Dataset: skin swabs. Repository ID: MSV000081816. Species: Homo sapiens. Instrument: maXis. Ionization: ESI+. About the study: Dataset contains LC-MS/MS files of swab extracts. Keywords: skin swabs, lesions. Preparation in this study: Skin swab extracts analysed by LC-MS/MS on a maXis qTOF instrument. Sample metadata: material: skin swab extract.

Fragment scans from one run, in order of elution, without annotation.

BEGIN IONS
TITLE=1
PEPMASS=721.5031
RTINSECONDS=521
243.116 59
259.113 65
295.037 53
305.145 59
320.245 50
635.410 100
655.436 59
719.380 56
719.461 61
719.970 51
END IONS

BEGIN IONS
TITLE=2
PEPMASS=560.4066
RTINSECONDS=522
115.111 62
116.114 8
117.091 100
173.153 57
175.133 81
176.136 10
231.195 9
233.174 27
291.215 28
557.436 14
END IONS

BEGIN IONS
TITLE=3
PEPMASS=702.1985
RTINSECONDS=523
223.064 97
225.044 41
281.051 53
297.083 38
299.067 63
355.070 86
356.069 58
371.099 71
445.122 81
446.122 100
END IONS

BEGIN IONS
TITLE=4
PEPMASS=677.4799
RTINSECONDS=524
228.120 100
243.121 52
256.121 71
266.199 78
271.145 63
348.022 78
351.009 52
584.883 60
605.388 61
670.466 54
END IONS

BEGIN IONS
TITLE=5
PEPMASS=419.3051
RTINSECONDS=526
85.098 32
90.976 21
127.147 100
149.022 60
206.134 40
207.969 26
264.966 22
275.165 36
293.165 17
417.188 19
END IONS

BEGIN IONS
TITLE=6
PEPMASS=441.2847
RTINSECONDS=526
147.115 70
174.093 18
211.817 43
269.071 100
270.231 50
313.793 75
335.268 73
356.952 90
423.357 76
439.327 70
END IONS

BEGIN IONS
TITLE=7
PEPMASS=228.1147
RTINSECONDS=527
143.955 12
156.978 9
169.119 14
182.101 6
182.965 6
200.979 10
202.108 7
225.825 10
226.219 13
228.117 100
END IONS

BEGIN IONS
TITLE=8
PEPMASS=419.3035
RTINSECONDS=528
85.098 13
127.148 57
149.023 100
190.902 15
206.140 26
221.935 14
275.163 16
293.173 16
356.945 13
359.977 11
END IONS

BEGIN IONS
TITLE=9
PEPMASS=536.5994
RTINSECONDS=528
172.857 6
281.291 22
282.278 100
283.279 13
298.350 5
299.295 8
318.789 11
408.803 6
453.788 6
534.490 7
END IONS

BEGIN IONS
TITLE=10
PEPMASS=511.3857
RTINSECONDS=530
151.101 69
263.858 81
267.270 83
270.315 70
354.871 91
363.786 100
408.784 85
472.348 87
495.328 65
508.471 70
END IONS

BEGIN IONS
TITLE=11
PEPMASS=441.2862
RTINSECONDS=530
107.963 26
159.003 88
186.158 48
265.258 77
276.822 73
361.292 84
383.789 71
423.982 100
END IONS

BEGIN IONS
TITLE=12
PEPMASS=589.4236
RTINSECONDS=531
115.112 81
117.090 100
173.154 54
175.133 48
176.134 12
233.177 21
291.221 9
407.293 11
587.547 15
589.417 21
END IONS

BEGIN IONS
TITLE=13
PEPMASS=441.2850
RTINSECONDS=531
107.086 15
164.147 13
184.886 15
210.105 21
226.217 19
243.026 13
291.271 15
383.776 16
400.950 16
441.291 100
END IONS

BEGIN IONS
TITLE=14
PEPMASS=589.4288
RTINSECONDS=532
101.095 15
115.114 42
117.091 100
173.154 63
175.131 41
231.196 9
233.175 26
291.221 16
349.257 12
587.547 15
END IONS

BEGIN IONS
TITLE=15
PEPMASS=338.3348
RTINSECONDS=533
96.089 73
97.004 61
100.075 49
123.120 49
198.180 58
228.126 61
308.902 45
311.053 51
321.319 100
322.326 96
END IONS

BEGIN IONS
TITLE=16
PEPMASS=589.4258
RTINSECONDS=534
115.111 78
117.090 100
159.135 12
173.153 94
175.133 59
231.193 22
233.175 38
291.216 15
587.546 13
589.425 14
END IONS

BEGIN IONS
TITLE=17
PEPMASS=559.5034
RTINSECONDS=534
85.122 43
117.091 46
190.900 54
217.011 50
228.127 100
282.270 60
305.143 72
331.211 45
477.123 45
557.454 65
END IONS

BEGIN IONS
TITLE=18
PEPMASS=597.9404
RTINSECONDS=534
81.030 18
115.113 55
117.092 24
173.154 100
175.133 18
214.155 25
231.196 22
233.177 16
289.235 14
347.282 19
END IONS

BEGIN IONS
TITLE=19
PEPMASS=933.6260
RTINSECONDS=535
105.069 10
194.986 12
297.080 13
457.185 12
493.343 19
551.321 14
683.973 12
853.583 10
930.219 10
933.637 100
END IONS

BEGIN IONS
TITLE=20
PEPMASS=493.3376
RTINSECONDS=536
80.950 24
98.985 43
109.098 28
228.118 34
318.785 51
327.251 44
349.238 100
363.787 27
453.784 28
489.802 82
END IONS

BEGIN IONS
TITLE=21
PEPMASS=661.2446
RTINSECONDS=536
129.120 10
205.142 12
228.123 37
233.172 10
241.229 10
297.274 10
310.030 13
459.001 10
493.347 100
494.353 20
END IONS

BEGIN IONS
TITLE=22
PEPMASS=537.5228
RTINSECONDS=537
228.121 14
274.802 11
281.301 18
282.278 100
283.284 46
299.302 32
300.309 19
471.800 22
477.302 12
489.807 19
END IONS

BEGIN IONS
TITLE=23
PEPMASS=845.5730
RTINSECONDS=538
113.074 66
133.089 93
248.873 80
293.206 65
311.304 65
337.243 91
447.292 60
814.556 72
841.649 100
843.632 61
END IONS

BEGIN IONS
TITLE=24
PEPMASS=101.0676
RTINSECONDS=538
100.084 13
101.070 100
END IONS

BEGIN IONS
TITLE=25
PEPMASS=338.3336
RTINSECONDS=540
97.100 78
121.101 67
182.124 57
185.176 81
199.189 79
226.106 57
257.251 55
298.052 56
298.271 100
321.314 65
END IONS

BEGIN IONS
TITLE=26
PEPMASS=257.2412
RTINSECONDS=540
103.076 71
131.108 100
140.900 45
200.118 58
215.889 77
229.113 86
237.217 55
238.102 71
END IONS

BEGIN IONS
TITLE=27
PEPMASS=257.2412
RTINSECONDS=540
89.056 12
148.089 63
184.099 100
214.952 66
239.198 77
END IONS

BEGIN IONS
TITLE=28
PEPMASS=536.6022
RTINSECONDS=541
281.295 13
282.279 30
283.287 10
299.305 10
318.791 10
365.167 6
408.786 17
471.800 7
489.806 14
536.609 100
END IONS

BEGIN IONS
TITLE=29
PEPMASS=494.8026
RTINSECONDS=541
215.788 30
216.867 33
228.122 100
381.804 37
404.124 28
405.819 28
449.854 30
471.805 29
472.802 46
489.803 62
END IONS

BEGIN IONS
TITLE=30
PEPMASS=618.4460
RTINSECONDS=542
115.113 59
117.093 100
173.154 37
174.155 23
175.134 76
233.174 51
234.176 20
291.216 44
309.228 19
618.447 20
END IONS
